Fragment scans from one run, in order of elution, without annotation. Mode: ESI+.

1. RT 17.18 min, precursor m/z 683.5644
625.511 (1.00)
665.290 (0.55)
280.302 (0.46)
580.149 (0.41)
607.506 (0.38)
198.050 (0.36)
294.062 (0.34)
256.096 (0.31)
354.317 (0.31)
386.228 (0.29)
639.407 (0.28)
230.175 (0.24)
292.228 (0.24)
228.196 (0.20)
589.629 (0.20)
620.526 (0.19)
624.287 (0.19)
608.421 (0.19)
296.199 (0.19)
507.488 (0.18)
560.334 (0.17)
245.135 (0.17)
286.197 (0.16)
202.098 (0.15)
666.643 (0.14)
623.295 (0.14)
609.235 (0.13)
631.416 (0.13)

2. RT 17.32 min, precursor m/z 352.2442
194.118 (1.00)
306.193 (0.82)
210.157 (0.55)
193.105 (0.49)
165.110 (0.44)
350.221 (0.29)
166.148 (0.13)
335.182 (0.12)
164.137 (0.08)
278.327 (0.07)
334.396 (0.06)
317.277 (0.04)

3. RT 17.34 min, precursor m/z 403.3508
284.266 (1.00)
283.262 (0.32)
308.344 (0.06)
92.870 (0.05)
166.037 (0.05)
349.725 (0.05)
105.028 (0.05)
99.126 (0.04)

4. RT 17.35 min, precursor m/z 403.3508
284.282 (1.00)
385.321 (0.57)
283.239 (0.39)
329.076 (0.28)
358.264 (0.20)
347.197 (0.15)
371.221 (0.10)
343.253 (0.07)
356.728 (0.06)
326.091 (0.06)
233.108 (0.05)
367.425 (0.05)
345.142 (0.04)
359.161 (0.04)

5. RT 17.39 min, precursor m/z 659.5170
642.492 (1.00)
574.351 (0.60)
641.502 (0.59)
601.259 (0.51)
518.348 (0.26)
616.551 (0.26)
599.074 (0.18)
547.423 (0.17)
615.273 (0.17)
474.367 (0.17)
627.364 (0.16)
416.700 (0.14)
603.451 (0.13)
184.159 (0.13)
459.303 (0.12)
439.391 (0.12)
420.032 (0.12)
309.068 (0.10)
631.282 (0.10)
632.499 (0.10)
548.419 (0.10)
565.313 (0.09)
400.860 (0.09)
614.051 (0.09)
496.739 (0.09)
519.456 (0.09)
359.033 (0.08)
531.323 (0.08)

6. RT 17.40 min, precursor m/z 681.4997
184.073 (1.00)
185.076 (0.17)
101.059 (0.14)
540.367 (0.06)
195.036 (0.06)
366.047 (0.05)
349.174 (0.04)
248.748 (0.04)
195.123 (0.04)
457.077 (0.04)

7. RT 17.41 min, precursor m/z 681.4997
663.496 (1.00)
623.582 (0.56)
294.226 (0.51)
184.040 (0.43)
540.498 (0.41)
649.403 (0.40)
583.255 (0.40)
195.040 (0.38)
352.293 (0.31)
552.386 (0.27)
596.210 (0.26)
276.176 (0.25)
637.426 (0.25)
425.392 (0.23)
277.056 (0.23)
605.574 (0.23)
606.815 (0.22)
509.431 (0.18)
438.426 (0.18)
525.525 (0.18)
492.305 (0.18)
312.280 (0.17)
496.392 (0.16)
619.600 (0.15)
624.398 (0.15)
593.388 (0.15)
672.046 (0.14)
195.908 (0.13)

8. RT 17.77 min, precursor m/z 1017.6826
184.073 (1.00)
496.339 (0.25)
104.107 (0.19)
522.355 (0.06)
478.329 (0.05)

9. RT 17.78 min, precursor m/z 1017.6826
522.376 (1.00)
496.364 (0.94)
625.460 (0.41)
478.341 (0.14)
504.337 (0.11)
510.371 (0.09)
679.400 (0.07)
536.390 (0.07)

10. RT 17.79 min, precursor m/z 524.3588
184.073 (1.00)
185.077 (0.32)
186.077 (0.22)
104.107 (0.05)

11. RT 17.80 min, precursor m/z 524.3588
506.347 (1.00)
184.000 (0.75)
185.004 (0.30)
185.993 (0.20)
504.452 (0.04)

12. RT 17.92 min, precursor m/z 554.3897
413.261 (1.00)
496.346 (0.39)
536.396 (0.10)
554.384 (0.05)

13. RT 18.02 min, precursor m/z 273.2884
196.111 (1.00)
255.173 (0.75)
255.207 (0.32)
201.046 (0.30)
181.020 (0.24)
147.117 (0.23)
273.290 (0.22)
112.981 (0.20)
97.060 (0.20)
263.177 (0.19)
183.818 (0.19)

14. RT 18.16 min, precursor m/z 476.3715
417.292 (1.00)
333.253 (0.72)
319.267 (0.30)
347.220 (0.27)
177.106 (0.23)
163.058 (0.22)
121.116 (0.22)
305.286 (0.18)
297.247 (0.15)
135.153 (0.14)
433.259 (0.13)
335.151 (0.13)
361.412 (0.13)
203.119 (0.11)
159.019 (0.11)
133.135 (0.11)
458.381 (0.10)
265.270 (0.10)
315.394 (0.10)
207.065 (0.10)
199.206 (0.09)
144.099 (0.09)
147.097 (0.08)
279.175 (0.08)
145.038 (0.08)
201.109 (0.08)
307.224 (0.08)
157.053 (0.08)

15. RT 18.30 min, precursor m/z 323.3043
278.239 (1.00)
305.280 (0.58)
210.938 (0.16)
261.227 (0.12)
269.213 (0.11)
267.226 (0.10)
239.267 (0.08)
277.196 (0.06)
123.084 (0.05)
243.243 (0.05)
265.157 (0.04)
295.241 (0.04)
234.958 (0.04)
263.246 (0.04)

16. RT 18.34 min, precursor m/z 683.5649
294.288 (1.00)
625.496 (0.78)
607.427 (0.58)
198.167 (0.56)
665.458 (0.46)
280.260 (0.33)
498.438 (0.33)
354.341 (0.30)
296.268 (0.25)
256.222 (0.23)
624.163 (0.20)
542.334 (0.20)
633.518 (0.20)
172.124 (0.18)
228.170 (0.18)
269.265 (0.18)
386.438 (0.16)
193.115 (0.16)
230.156 (0.14)
210.162 (0.13)
286.217 (0.13)
277.312 (0.12)
346.071 (0.12)
202.197 (0.11)
279.272 (0.11)
589.710 (0.11)
196.170 (0.09)
582.315 (0.09)

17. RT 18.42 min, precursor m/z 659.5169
642.385 (1.00)
659.519 (0.96)
598.233 (0.62)
641.338 (0.47)
518.491 (0.28)
616.366 (0.22)
627.358 (0.22)
617.298 (0.21)
459.387 (0.15)
399.283 (0.13)
421.435 (0.12)
542.341 (0.12)
230.026 (0.11)
432.286 (0.11)
585.499 (0.10)
615.528 (0.10)
539.218 (0.09)
515.301 (0.09)
184.125 (0.09)
455.055 (0.08)
442.312 (0.08)
599.365 (0.08)
632.543 (0.08)
487.788 (0.08)
318.302 (0.08)
365.304 (0.08)
601.417 (0.08)
322.201 (0.08)

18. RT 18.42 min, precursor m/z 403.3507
284.266 (1.00)
283.263 (0.29)

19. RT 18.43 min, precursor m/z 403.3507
284.269 (1.00)
385.311 (0.33)
283.284 (0.26)
347.150 (0.10)
362.179 (0.10)
289.322 (0.06)
375.126 (0.06)
193.094 (0.05)
359.017 (0.05)
333.273 (0.05)
209.257 (0.04)
343.107 (0.04)
255.106 (0.04)

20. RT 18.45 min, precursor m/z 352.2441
194.106 (1.00)
334.373 (0.63)
306.254 (0.45)
193.056 (0.44)
335.292 (0.40)
165.084 (0.29)
210.137 (0.22)
238.237 (0.16)
166.130 (0.12)
249.309 (0.06)
336.339 (0.05)
291.284 (0.04)

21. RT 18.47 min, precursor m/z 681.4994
623.550 (1.00)
663.306 (0.49)
664.238 (0.40)
292.264 (0.24)
310.196 (0.23)
552.178 (0.20)
605.262 (0.18)
540.539 (0.18)
496.250 (0.17)
596.427 (0.17)
637.606 (0.16)
315.197 (0.15)
638.447 (0.13)
558.060 (0.13)
555.659 (0.13)
631.436 (0.11)
184.048 (0.11)
451.362 (0.11)
296.209 (0.11)
672.492 (0.11)
622.484 (0.10)
479.378 (0.10)
277.134 (0.10)
621.418 (0.10)
620.419 (0.09)
583.512 (0.09)
420.428 (0.09)
646.396 (0.09)

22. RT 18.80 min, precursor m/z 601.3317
583.454 (1.00)
488.482 (0.87)
584.828 (0.79)
245.227 (0.48)
263.141 (0.45)
541.250 (0.42)
510.623 (0.40)
545.487 (0.38)
559.503 (0.35)
503.448 (0.31)
261.196 (0.30)
265.234 (0.29)
574.614 (0.29)
489.399 (0.28)
467.468 (0.27)
582.263 (0.26)
476.312 (0.25)
554.813 (0.25)
304.789 (0.22)
465.532 (0.21)
497.578 (0.20)
475.260 (0.18)
297.170 (0.17)
572.195 (0.17)
534.292 (0.16)
163.030 (0.16)
326.186 (0.15)
516.186 (0.15)

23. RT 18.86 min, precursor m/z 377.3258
195.088 (1.00)
177.109 (0.19)
321.164 (0.14)
133.071 (0.14)
315.206 (0.09)
279.068 (0.08)
359.150 (0.07)
341.258 (0.06)
120.940 (0.06)
181.089 (0.05)
243.080 (0.04)
342.154 (0.04)

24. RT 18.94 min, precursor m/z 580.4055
522.367 (1.00)
184.002 (0.67)
439.297 (0.65)
562.350 (0.34)
535.430 (0.25)
364.330 (0.21)
517.455 (0.08)
524.321 (0.07)
498.214 (0.06)
267.211 (0.06)
537.277 (0.05)
217.137 (0.04)

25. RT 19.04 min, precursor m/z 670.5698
611.367 (1.00)
443.138 (0.76)
547.370 (0.49)
638.471 (0.45)
404.202 (0.35)
516.463 (0.34)
652.536 (0.33)
529.300 (0.32)
232.869 (0.32)
313.392 (0.28)
498.453 (0.27)
496.278 (0.24)
522.382 (0.21)
407.282 (0.20)
460.322 (0.19)
319.364 (0.18)
280.207 (0.17)
184.041 (0.17)
343.377 (0.15)
461.122 (0.15)
623.510 (0.15)
486.453 (0.15)
420.203 (0.15)
627.569 (0.14)
583.266 (0.13)
440.873 (0.13)
422.317 (0.13)
337.995 (0.12)

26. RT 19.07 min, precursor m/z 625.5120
339.335 (1.00)
607.466 (0.88)
444.431 (0.65)
489.398 (0.58)
490.184 (0.55)
470.360 (0.46)
341.191 (0.43)
484.576 (0.39)
184.129 (0.38)
269.189 (0.33)
362.183 (0.29)
443.263 (0.29)
397.278 (0.29)
522.303 (0.28)
581.319 (0.25)
437.137 (0.25)
589.510 (0.21)
184.973 (0.20)
292.245 (0.20)
527.466 (0.20)
608.445 (0.19)
460.499 (0.16)
396.293 (0.14)
551.465 (0.13)
528.702 (0.12)
231.223 (0.12)
211.225 (0.11)
540.286 (0.11)

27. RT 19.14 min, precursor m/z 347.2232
330.242 (1.00)
264.047 (0.51)
331.253 (0.35)
206.036 (0.27)
170.070 (0.12)
265.194 (0.11)
305.298 (0.05)
207.107 (0.05)
204.804 (0.04)
208.121 (0.04)

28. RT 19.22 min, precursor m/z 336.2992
319.373 (1.00)
293.140 (0.63)
318.139 (0.50)
301.251 (0.22)
306.318 (0.21)
280.175 (0.18)
240.108 (0.16)
226.175 (0.16)
189.137 (0.11)
108.036 (0.11)
267.252 (0.09)
266.164 (0.09)
182.143 (0.06)
218.185 (0.06)
133.107 (0.06)
295.228 (0.05)

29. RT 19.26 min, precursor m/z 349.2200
332.175 (1.00)
266.104 (0.48)
208.009 (0.34)
331.179 (0.19)
170.036 (0.11)
265.126 (0.07)

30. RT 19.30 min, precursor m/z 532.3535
375.171 (1.00)
431.233 (0.83)
487.296 (0.30)
391.311 (0.13)
319.109 (0.04)
532.347 (0.04)

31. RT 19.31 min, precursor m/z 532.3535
487.289 (1.00)
431.207 (0.21)
391.317 (0.08)
473.291 (0.05)

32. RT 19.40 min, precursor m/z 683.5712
625.457 (1.00)
596.392 (0.79)
627.389 (0.62)
665.440 (0.55)
609.751 (0.49)
399.239 (0.40)
521.382 (0.38)
607.506 (0.37)
673.717 (0.37)
559.182 (0.34)
467.103 (0.30)
402.291 (0.27)
585.308 (0.24)
246.065 (0.24)
296.342 (0.21)
304.230 (0.20)
466.231 (0.20)
633.734 (0.19)
516.203 (0.19)
387.132 (0.19)
445.112 (0.18)
324.099 (0.18)
505.275 (0.17)
651.387 (0.17)
418.416 (0.17)
314.123 (0.17)
443.275 (0.16)
639.399 (0.16)

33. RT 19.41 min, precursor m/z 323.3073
252.088 (1.00)
308.151 (0.14)
323.307 (0.13)
253.096 (0.11)
266.100 (0.10)
305.294 (0.06)
109.101 (0.05)
123.117 (0.04)

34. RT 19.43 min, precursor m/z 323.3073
252.192 (1.00)
305.253 (0.85)
278.245 (0.60)
287.357 (0.59)
210.981 (0.48)
282.120 (0.39)
306.263 (0.32)
177.181 (0.28)
185.091 (0.26)
233.187 (0.26)
218.191 (0.23)
209.098 (0.19)
267.033 (0.18)
207.135 (0.18)
261.252 (0.17)
307.039 (0.16)
123.163 (0.15)
182.120 (0.15)
253.055 (0.14)
294.294 (0.13)
197.094 (0.11)
223.272 (0.11)
251.042 (0.11)
277.120 (0.10)
268.114 (0.07)
254.833 (0.05)
205.053 (0.05)

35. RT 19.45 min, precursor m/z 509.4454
422.263 (1.00)
421.245 (0.20)
453.241 (0.20)
491.327 (0.17)
315.216 (0.05)
411.380 (0.04)

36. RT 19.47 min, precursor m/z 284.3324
211.148 (1.00)
229.097 (0.62)
213.103 (0.23)
136.996 (0.23)
212.172 (0.21)
226.221 (0.20)
123.099 (0.17)
266.316 (0.15)
267.201 (0.12)
159.094 (0.11)
225.137 (0.11)
215.121 (0.09)
151.050 (0.08)
243.181 (0.06)
268.869 (0.06)
238.132 (0.06)
240.272 (0.06)
81.081 (0.06)
130.027 (0.04)

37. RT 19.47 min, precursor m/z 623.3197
341.304 (1.00)
283.018 (0.88)
184.073 (0.58)
443.252 (0.50)
265.008 (0.48)
461.262 (0.30)
176.992 (0.23)
623.313 (0.19)
203.052 (0.19)
185.076 (0.11)
357.055 (0.08)
195.002 (0.07)
381.296 (0.06)
120.966 (0.06)
301.016 (0.05)

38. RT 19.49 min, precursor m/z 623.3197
443.253 (1.00)
605.339 (0.15)
282.977 (0.06)
357.079 (0.06)

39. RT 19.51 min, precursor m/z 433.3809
416.325 (1.00)
320.885 (0.33)
398.296 (0.29)
171.101 (0.27)
322.883 (0.25)
154.045 (0.12)
377.068 (0.07)
415.401 (0.07)
399.321 (0.07)
318.724 (0.05)
381.384 (0.05)

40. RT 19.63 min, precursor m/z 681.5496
622.405 (1.00)
623.403 (0.95)
583.601 (0.44)
639.538 (0.38)
663.419 (0.35)
638.561 (0.33)
584.500 (0.30)
540.408 (0.28)
664.421 (0.26)
625.349 (0.23)
415.115 (0.21)
624.038 (0.19)
259.019 (0.19)
295.979 (0.19)
465.238 (0.18)
621.113 (0.18)
551.281 (0.18)
644.645 (0.17)
243.249 (0.17)
595.403 (0.17)
527.517 (0.16)
559.489 (0.15)
283.091 (0.15)
401.224 (0.15)
441.099 (0.14)
665.117 (0.12)
287.049 (0.10)
359.028 (0.10)

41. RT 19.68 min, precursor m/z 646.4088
184.082 (1.00)
587.503 (0.26)
465.466 (0.21)
629.235 (0.16)
628.297 (0.13)
466.406 (0.11)
618.386 (0.07)
463.554 (0.05)
586.492 (0.05)
483.193 (0.04)
473.414 (0.04)
356.930 (0.04)

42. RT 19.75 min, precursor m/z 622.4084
496.375 (1.00)
184.047 (0.32)
566.209 (0.20)
537.031 (0.13)
500.087 (0.12)
604.543 (0.11)
523.543 (0.11)
506.322 (0.08)
188.112 (0.08)
477.273 (0.07)
478.796 (0.06)
576.483 (0.05)
541.566 (0.05)
244.935 (0.05)
385.456 (0.04)

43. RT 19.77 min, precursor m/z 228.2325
211.125 (1.00)
193.092 (0.31)
192.215 (0.25)
128.081 (0.25)
210.139 (0.24)
110.939 (0.18)
170.922 (0.18)
175.161 (0.15)
183.119 (0.14)
170.127 (0.12)
95.124 (0.11)
128.955 (0.10)
186.190 (0.05)
97.096 (0.04)

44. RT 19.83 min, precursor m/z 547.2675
530.411 (1.00)
220.875 (0.92)
529.581 (0.89)
528.829 (0.77)
491.318 (0.70)
164.890 (0.62)
340.352 (0.49)
538.967 (0.30)
480.122 (0.29)
450.099 (0.24)
184.055 (0.23)
487.305 (0.22)
502.445 (0.21)
388.189 (0.18)
234.042 (0.18)
489.401 (0.16)
221.871 (0.16)
511.407 (0.15)
515.268 (0.14)
285.349 (0.14)
441.341 (0.13)
428.362 (0.13)
476.825 (0.13)
531.218 (0.13)
407.364 (0.13)
434.361 (0.13)
341.204 (0.13)
361.434 (0.12)

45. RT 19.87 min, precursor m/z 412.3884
395.286 (1.00)
301.122 (0.30)
313.179 (0.17)
355.749 (0.09)
371.171 (0.09)
302.130 (0.07)
396.779 (0.06)
220.114 (0.06)
331.129 (0.06)
229.087 (0.05)
389.861 (0.05)
142.861 (0.05)
135.167 (0.05)
269.097 (0.05)
242.096 (0.04)

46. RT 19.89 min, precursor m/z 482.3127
464.252 (1.00)
465.360 (0.56)
104.092 (0.23)
341.358 (0.21)
283.118 (0.08)
339.274 (0.06)
340.343 (0.05)
462.254 (0.04)

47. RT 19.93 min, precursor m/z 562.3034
433.119 (1.00)
506.297 (0.71)
544.268 (0.49)
504.261 (0.31)
502.328 (0.20)
499.250 (0.13)
421.439 (0.12)
517.424 (0.12)
313.265 (0.11)
501.349 (0.08)
505.426 (0.08)
390.316 (0.07)
516.599 (0.06)
364.203 (0.05)
362.088 (0.05)
545.208 (0.05)

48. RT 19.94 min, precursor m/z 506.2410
487.754 (1.00)
489.401 (0.79)
412.193 (0.65)
488.456 (0.62)
419.316 (0.62)
413.269 (0.59)
443.781 (0.54)
239.987 (0.51)
361.265 (0.47)
450.207 (0.46)
392.337 (0.31)
318.192 (0.31)
125.072 (0.29)
447.059 (0.25)
469.466 (0.23)
421.336 (0.23)
394.408 (0.19)
304.347 (0.17)
240.950 (0.14)
184.087 (0.13)

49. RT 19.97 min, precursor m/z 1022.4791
1004.835 (1.00)
937.530 (0.98)
935.494 (0.83)
692.925 (0.51)
946.562 (0.51)
765.482 (0.48)
963.531 (0.48)
902.322 (0.48)
807.512 (0.46)
780.557 (0.45)
979.648 (0.42)
655.177 (0.39)
990.568 (0.38)
987.864 (0.36)
989.695 (0.33)
263.256 (0.32)
803.020 (0.32)
771.259 (0.31)
964.523 (0.30)
938.589 (0.30)
1003.819 (0.29)
837.729 (0.29)
975.954 (0.27)
744.559 (0.27)
783.975 (0.27)
978.647 (0.26)
936.357 (0.26)
772.233 (0.25)

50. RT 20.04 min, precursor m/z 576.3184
119.085 (1.00)
263.127 (0.15)
133.064 (0.14)

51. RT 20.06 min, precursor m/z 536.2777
435.158 (1.00)
184.073 (0.91)
299.061 (0.43)
434.156 (0.38)
379.095 (0.37)
281.050 (0.36)
149.044 (0.34)
378.094 (0.27)
344.975 (0.15)
323.033 (0.15)
244.997 (0.14)
322.031 (0.12)
247.001 (0.10)
415.035 (0.09)
246.000 (0.08)
377.090 (0.08)
321.029 (0.07)
433.152 (0.07)
221.083 (0.06)
167.055 (0.05)
359.028 (0.05)
147.020 (0.04)

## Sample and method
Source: Mus musculus
Mass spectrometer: LTQ Orbitrap Velos
Study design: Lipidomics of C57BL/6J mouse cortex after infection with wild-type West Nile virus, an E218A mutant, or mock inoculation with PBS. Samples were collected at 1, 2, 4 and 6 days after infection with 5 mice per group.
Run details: time: 2 days; extract: MPLEx chloroform/methanol, lipid phase; method: LC-MS/MS lipidomics, positive mode, C18 150 mm; treatment: mock (PBS); strain: C57BL/6J; material: brain cortex
Study: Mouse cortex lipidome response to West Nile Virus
